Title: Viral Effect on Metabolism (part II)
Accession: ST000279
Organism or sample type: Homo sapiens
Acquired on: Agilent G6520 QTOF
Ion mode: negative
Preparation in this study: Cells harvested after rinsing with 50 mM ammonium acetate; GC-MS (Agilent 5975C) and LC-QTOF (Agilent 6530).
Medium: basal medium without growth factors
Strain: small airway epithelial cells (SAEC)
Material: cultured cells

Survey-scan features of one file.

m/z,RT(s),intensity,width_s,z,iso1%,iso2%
253.217,1989,6.5e3,4,1,20,-
940.002,1989,5.6e3,5,1,22,-
281.249,1989,5.5e3,5,-,-,-
241.218,1989,3.2e3,19,-,-,-
311.168,1989,2.9e3,6,-,-,-
325.184,1989,2.7e3,10,-,-,-
882.998,1989,2.3e3,4,-,-,-
269.246,1989,2.2e3,6,-,-,-
1031.982,1989,2.0e3,7,1,65,-
180.990,1992,2.2e3,21,-,-,-
180.991,2008,1.7e3,10,-,-,-
253.072,2022,2.1e3,107,-,-,-
275.106,2022,2.0e3,73,-,-,-
274.053,2033,2.1e3,107,-,-,-
255.026,2048,1.7e3,17,-,-,-
263.043,2060,1.9e3,8,-,-,-
253.070,2066,2.0e3,19,-,-,-
1041.040,2069,2.2e3,6,-,-,-
263.042,2074,1.8e3,11,-,-,-
